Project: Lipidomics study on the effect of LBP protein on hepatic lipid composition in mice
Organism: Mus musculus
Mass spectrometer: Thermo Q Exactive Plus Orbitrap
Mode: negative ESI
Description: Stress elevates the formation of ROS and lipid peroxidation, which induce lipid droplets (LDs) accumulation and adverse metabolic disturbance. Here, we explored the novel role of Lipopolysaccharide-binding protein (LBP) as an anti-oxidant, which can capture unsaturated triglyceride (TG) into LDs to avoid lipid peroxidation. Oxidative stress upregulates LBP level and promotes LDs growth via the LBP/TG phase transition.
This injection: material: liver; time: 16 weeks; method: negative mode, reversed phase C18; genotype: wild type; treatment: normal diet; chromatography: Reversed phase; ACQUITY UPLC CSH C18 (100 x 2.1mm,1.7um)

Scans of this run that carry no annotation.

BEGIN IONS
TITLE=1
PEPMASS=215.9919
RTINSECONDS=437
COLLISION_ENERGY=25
144.007 2
215.992 100
END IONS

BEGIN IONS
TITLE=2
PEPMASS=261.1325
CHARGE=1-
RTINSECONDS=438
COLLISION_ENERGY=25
90.932 5
125.095 42
126.904 13
146.921 5
168.048 5
169.085 4
187.096 100
195.174 3
214.924 12
231.926 5
261.132 46
END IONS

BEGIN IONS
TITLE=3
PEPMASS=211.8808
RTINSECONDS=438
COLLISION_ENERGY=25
126.903 100
154.061 2
211.881 20
END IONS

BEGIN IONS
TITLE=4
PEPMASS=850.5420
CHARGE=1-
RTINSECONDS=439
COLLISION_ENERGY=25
96.958 13
108.040 11
112.983 12
125.096 36
168.040 14
171.100 100
201.111 46
255.230 100
304.239 16
END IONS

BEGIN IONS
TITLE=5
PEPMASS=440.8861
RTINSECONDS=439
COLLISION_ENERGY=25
110.922 9
144.886 7
158.060 6
158.976 15
163.815 7
174.954 86
197.203 8
228.889 12
304.912 100
373.448 7
END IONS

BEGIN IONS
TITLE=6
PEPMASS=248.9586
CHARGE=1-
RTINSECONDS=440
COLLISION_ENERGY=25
110.928 1
112.984 100
136.908 3
180.911 27
180.971 2
198.921 1
220.901 1
227.744 2
END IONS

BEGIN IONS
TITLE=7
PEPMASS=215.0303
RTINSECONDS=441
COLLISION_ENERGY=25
214.959 1
215.008 100
215.046 1
215.057 1
215.126 1
END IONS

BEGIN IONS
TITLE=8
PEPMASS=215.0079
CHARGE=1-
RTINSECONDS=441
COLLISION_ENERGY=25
214.959 1
214.969 1
215.008 100
215.046 1
215.057 1
END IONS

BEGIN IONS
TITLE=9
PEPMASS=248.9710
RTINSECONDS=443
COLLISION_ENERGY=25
112.984 100
136.908 2
154.973 1
180.910 24
180.971 1
198.921 1
220.904 1
248.971 83
END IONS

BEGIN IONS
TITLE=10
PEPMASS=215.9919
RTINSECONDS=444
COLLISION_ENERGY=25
144.007 2
215.991 100
END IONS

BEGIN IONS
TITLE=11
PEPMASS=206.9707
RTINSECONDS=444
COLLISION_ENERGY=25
75.001 1
118.991 15
121.028 3
135.081 1
139.000 2
161.044 4
162.981 100
163.111 2
164.893 3
206.971 50
END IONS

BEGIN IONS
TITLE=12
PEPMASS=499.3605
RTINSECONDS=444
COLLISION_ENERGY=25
125.095 94
145.178 5
158.977 9
174.954 7
187.096 49
226.966 7
243.122 45
255.231 100
261.133 46
294.885 25
304.910 8
408.806 6
481.298 6
499.363 48
END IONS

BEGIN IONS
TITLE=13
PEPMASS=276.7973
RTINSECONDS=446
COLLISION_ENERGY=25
126.903 43
146.959 4
174.954 8
240.037 3
276.797 100
END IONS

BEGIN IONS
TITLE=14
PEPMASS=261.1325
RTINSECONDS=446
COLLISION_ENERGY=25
90.932 4
121.110 3
125.095 45
126.903 12
127.079 4
146.921 4
155.916 3
187.096 100
192.973 5
214.924 12
215.008 4
216.917 3
230.007 6
261.133 53
END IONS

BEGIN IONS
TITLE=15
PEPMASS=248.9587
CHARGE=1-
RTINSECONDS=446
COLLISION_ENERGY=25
112.984 100
136.908 3
180.911 25
180.971 2
198.922 2
227.744 2
END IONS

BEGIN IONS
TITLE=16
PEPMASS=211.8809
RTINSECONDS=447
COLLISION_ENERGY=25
109.985 2
126.903 100
127.885 2
158.184 2
211.881 22
END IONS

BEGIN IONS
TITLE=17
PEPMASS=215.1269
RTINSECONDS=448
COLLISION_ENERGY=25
214.958 1
215.008 100
215.047 1
215.056 1
215.126 1
END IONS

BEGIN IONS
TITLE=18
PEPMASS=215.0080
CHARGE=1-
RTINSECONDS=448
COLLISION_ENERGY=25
214.958 1
215.008 100
215.047 1
215.056 1
215.125 1
END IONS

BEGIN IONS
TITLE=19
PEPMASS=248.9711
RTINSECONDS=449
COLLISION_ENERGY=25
112.984 85
136.908 2
154.972 1
180.911 20
180.971 1
198.921 1
248.971 100
END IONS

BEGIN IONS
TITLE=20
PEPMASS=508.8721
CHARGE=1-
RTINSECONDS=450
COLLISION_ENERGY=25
112.096 6
174.954 43
182.153 6
281.802 6
283.265 7
304.912 100
330.381 7
END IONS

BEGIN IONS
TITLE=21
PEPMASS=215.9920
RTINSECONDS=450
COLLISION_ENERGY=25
144.007 2
215.991 100
END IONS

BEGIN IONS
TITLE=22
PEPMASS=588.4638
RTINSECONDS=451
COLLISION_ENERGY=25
126.903 3
147.113 1
208.112 1
231.807 1
588.464 100
END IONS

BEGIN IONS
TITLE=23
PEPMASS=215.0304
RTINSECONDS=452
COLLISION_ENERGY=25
214.958 1
215.008 100
215.047 1
215.056 1
215.126 1
END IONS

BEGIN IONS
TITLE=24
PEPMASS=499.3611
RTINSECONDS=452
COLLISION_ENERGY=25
117.095 6
125.095 91
158.976 14
164.926 10
174.956 8
187.096 52
226.965 18
243.122 38
255.231 100
261.132 43
294.886 25
380.271 6
453.837 6
499.361 46
END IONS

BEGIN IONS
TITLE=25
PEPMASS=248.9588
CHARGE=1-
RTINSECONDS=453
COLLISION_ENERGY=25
112.984 100
136.908 2
152.915 1
180.911 24
180.971 2
198.920 2
END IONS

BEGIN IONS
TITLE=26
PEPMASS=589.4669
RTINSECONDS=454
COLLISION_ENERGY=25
112.984 4
125.919 1
180.971 2
192.929 1
231.282 1
239.884 1
248.959 3
316.886 2
589.466 100
END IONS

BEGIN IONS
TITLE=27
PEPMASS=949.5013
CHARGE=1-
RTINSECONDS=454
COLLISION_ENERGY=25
88.063 4
154.009 4
241.010 18
255.231 22
283.241 5
327.231 16
391.224 11
442.436 5
553.275 12
881.514 100
881.711 6
END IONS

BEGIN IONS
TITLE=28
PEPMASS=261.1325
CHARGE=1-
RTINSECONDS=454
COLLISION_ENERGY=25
90.932 4
125.095 34
126.903 11
158.922 4
187.096 100
214.924 11
219.085 4
261.133 41
END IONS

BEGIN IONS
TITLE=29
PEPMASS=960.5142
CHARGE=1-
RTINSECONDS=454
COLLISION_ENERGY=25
110.926 6
112.984 100
180.971 5
765.416 5
END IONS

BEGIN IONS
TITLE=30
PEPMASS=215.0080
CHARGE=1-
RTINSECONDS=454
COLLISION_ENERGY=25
214.945 1
214.959 1
215.008 100
215.047 1
215.057 1
215.127 1
END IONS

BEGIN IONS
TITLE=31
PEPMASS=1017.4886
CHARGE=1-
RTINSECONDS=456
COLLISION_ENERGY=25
116.546 16
126.207 17
141.147 16
200.316 18
232.739 19
881.508 100
END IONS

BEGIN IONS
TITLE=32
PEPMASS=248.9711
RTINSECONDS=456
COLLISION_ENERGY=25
112.984 72
126.903 1
136.908 2
141.826 1
180.910 18
180.972 2
198.920 1
248.971 100
END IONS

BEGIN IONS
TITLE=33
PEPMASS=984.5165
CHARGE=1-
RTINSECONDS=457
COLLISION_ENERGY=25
110.932 2
112.984 100
136.086 3
144.894 3
180.971 8
208.999 3
770.491 3
END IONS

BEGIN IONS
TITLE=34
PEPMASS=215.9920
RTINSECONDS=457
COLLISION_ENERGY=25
144.007 2
215.992 100
END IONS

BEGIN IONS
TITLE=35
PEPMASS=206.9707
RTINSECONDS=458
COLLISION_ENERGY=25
118.991 16
121.028 3
139.000 2
161.044 3
162.981 100
163.073 2
163.111 1
164.893 2
206.971 49
END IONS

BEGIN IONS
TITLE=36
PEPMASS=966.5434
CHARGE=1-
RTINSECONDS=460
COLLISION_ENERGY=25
112.984 100
332.393 15
451.285 14
596.869 16
612.214 17
726.694 18
864.668 17
END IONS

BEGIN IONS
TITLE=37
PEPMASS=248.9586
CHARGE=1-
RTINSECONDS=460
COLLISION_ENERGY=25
112.984 100
126.903 1
136.908 3
152.916 1
154.972 1
168.024 1
180.910 24
198.921 1
END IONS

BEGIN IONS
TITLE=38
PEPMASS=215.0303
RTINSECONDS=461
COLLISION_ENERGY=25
214.958 1
215.008 100
215.047 1
215.056 1
215.126 1
END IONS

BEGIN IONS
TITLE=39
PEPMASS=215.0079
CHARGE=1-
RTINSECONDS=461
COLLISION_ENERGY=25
215.008 100
215.047 1
215.057 1
END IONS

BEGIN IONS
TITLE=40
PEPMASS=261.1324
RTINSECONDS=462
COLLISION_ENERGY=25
90.932 4
104.891 3
125.095 44
126.903 13
146.922 6
187.096 100
214.924 14
220.979 4
226.880 7
261.132 61
END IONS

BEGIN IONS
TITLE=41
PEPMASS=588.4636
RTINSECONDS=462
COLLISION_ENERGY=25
110.932 2
125.147 2
126.903 5
262.750 2
336.060 2
497.944 2
588.464 100
END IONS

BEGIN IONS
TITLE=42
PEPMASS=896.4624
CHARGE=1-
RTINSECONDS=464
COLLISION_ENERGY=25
92.052 5
152.994 20
205.982 3
235.077 3
255.231 28
260.817 4
262.008 5
327.231 7
391.224 31
463.223 4
518.247 26
520.959 3
590.247 6
622.721 3
741.441 10
828.476 100
896.460 16
END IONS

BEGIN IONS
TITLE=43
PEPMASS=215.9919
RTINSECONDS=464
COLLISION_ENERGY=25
144.007 2
215.992 100
END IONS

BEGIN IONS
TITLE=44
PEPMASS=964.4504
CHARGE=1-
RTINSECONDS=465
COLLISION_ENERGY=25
112.984 12
152.994 10
215.111 6
230.266 9
255.232 12
375.453 7
391.224 13
427.196 7
518.248 19
741.440 13
828.473 100
896.465 40
END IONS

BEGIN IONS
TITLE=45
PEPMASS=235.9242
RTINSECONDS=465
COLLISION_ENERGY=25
87.923 24
103.918 100
104.926 15
146.937 23
162.394 11
168.026 88
171.037 12
177.281 10
190.926 29
195.266 11
197.365 11
209.019 10
END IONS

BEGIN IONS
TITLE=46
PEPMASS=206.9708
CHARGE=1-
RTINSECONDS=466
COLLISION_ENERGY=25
75.002 1
118.991 17
119.047 1
121.028 4
139.000 2
159.996 1
161.044 5
162.981 100
164.894 3
206.971 46
END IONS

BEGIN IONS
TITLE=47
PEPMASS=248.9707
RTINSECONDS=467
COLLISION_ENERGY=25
112.984 100
136.908 3
152.916 1
180.911 26
180.972 2
198.921 1
248.971 74
END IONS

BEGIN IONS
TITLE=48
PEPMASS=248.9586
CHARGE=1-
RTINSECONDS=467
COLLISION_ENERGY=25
112.984 100
136.908 3
154.972 1
180.910 22
180.970 2
198.921 1
END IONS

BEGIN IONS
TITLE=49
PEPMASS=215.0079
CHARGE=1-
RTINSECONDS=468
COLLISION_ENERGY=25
214.960 1
214.969 1
215.008 100
215.047 1
215.057 1
215.127 1
END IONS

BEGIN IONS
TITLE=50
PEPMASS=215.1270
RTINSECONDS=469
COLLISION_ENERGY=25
214.959 1
215.008 100
215.046 1
215.056 1
215.126 1
END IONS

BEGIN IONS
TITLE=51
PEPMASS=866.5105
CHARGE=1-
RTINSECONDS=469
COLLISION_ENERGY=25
112.984 100
150.817 10
181.833 10
279.230 16
328.169 9
END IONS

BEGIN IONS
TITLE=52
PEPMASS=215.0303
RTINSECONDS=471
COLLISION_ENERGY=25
214.959 1
215.008 100
215.046 1
215.057 1
215.126 1
END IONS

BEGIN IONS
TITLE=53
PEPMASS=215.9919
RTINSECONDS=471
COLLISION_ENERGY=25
144.007 2
215.991 100
END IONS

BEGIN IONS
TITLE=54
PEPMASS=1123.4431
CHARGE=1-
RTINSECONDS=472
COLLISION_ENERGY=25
168.034 23
324.963 100
392.950 79
395.078 23
414.929 28
417.009 51
460.932 51
END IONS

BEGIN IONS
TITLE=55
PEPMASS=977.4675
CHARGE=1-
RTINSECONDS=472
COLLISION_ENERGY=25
96.958 14
241.010 14
255.230 12
303.232 19
305.163 7
391.225 10
556.034 7
696.271 8
857.513 100
884.049 7
977.461 9
END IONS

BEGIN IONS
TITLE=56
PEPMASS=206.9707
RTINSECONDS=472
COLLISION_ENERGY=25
118.991 16
121.028 3
139.005 1
161.044 4
162.981 100
163.075 2
163.110 2
164.893 3
198.947 1
206.971 44
END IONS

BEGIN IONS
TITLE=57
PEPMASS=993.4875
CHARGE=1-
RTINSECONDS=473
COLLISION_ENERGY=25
78.957 1
152.994 4
222.999 4
241.010 14
255.231 12
297.036 1
303.231 16
315.048 2
391.223 11
439.224 1
553.275 10
571.285 2
601.278 2
857.513 100
END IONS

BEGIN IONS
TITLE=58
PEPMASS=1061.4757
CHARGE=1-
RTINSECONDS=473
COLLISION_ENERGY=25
152.994 3
222.999 2
241.010 10
255.232 10
262.991 4
270.019 2
303.230 12
310.951 2
315.045 2
330.979 17
391.222 9
398.965 15
549.020 2
553.273 9
593.262 2
601.272 2
857.321 3
857.513 100
END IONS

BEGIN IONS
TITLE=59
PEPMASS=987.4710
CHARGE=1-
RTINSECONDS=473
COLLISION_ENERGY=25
236.946 11
254.956 6
324.964 4
342.972 8
371.002 14
398.998 35
416.945 4
417.009 100
467.667 3
541.345 3
555.714 3
609.232 13
637.232 4
655.237 25
657.229 13
703.240 13
859.526 3
895.446 3
END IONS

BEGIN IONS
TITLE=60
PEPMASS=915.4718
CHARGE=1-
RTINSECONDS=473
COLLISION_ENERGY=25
191.028 3
241.010 12
255.231 8
283.967 3
303.231 18
326.934 3
380.037 4
391.220 7
553.274 8
857.514 100
915.464 4
END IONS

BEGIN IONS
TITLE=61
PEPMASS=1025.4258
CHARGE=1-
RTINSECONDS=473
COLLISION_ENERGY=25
126.903 29
282.205 24
312.939 77
362.917 53
625.203 100
657.194 70
673.204 32
695.172 25
715.743 24
957.436 62
END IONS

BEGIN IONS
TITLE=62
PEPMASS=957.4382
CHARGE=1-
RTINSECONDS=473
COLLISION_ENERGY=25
96.959 36
110.923 15
111.976 13
117.154 12
126.903 25
138.072 14
312.938 78
326.919 30
379.914 13
386.978 24
400.891 12
418.970 14
614.353 14
625.203 95
657.197 100
673.204 62
858.530 12
957.438 69
END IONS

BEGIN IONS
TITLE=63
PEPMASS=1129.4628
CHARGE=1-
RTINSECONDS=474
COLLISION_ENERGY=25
89.886 6
110.926 7
303.233 9
330.979 25
336.360 6
345.314 6
398.966 68
466.885 7
466.954 15
553.274 9
576.616 5
655.839 7
760.354 6
857.512 100
END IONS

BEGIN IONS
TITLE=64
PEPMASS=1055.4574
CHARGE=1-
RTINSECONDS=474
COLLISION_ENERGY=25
236.947 28
279.277 13
306.951 16
324.963 100
392.949 80
398.999 38
417.010 99
609.230 27
655.240 33
677.216 16
723.225 29
END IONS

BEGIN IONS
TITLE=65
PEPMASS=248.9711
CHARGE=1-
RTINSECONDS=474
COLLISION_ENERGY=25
84.883 1
112.984 33
180.911 8
248.971 100
END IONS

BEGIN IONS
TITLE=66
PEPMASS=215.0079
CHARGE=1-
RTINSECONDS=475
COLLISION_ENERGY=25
214.958 1
215.008 100
215.127 1
END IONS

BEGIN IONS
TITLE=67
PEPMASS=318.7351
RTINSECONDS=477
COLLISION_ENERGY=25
98.002 1
112.984 2
180.927 1
244.079 2
318.735 100
END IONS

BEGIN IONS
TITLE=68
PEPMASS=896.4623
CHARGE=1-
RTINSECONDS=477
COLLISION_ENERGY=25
112.032 7
112.984 14
144.887 9
168.031 8
197.212 8
242.299 7
253.216 45
283.241 36
327.231 83
377.121 7
422.378 9
450.259 10
710.821 8
760.489 100
828.472 19
END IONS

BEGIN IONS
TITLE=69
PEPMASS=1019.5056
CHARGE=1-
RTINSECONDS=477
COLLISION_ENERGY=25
78.957 4
84.075 2
87.964 2
92.948 2
102.955 4
152.995 4
223.000 3
241.010 20
281.247 19
303.230 18
375.025 2
409.753 2
417.239 13
579.291 9
601.273 3
642.989 2
883.530 100
END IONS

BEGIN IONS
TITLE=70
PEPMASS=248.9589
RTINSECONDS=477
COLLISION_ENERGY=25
112.984 100
120.052 2
131.859 2
136.908 3
157.006 2
180.910 21
180.971 2
198.921 2
232.735 2
END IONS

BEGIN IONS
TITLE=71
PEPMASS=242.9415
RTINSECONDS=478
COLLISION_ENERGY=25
110.023 6
146.959 25
152.033 2
168.031 1
174.954 100
181.157 2
200.055 5
225.148 2
226.932 1
END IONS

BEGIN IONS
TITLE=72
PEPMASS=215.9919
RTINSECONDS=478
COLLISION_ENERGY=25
144.007 2
215.992 100
END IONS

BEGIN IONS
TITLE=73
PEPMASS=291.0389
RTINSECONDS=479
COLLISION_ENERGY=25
87.007 3
174.954 4
291.039 100
END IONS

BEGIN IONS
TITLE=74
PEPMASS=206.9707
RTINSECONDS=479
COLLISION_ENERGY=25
118.991 14
121.028 3
139.005 1
144.891 1
161.044 4
162.981 100
163.074 2
163.111 2
164.894 3
173.160 1
206.971 46
END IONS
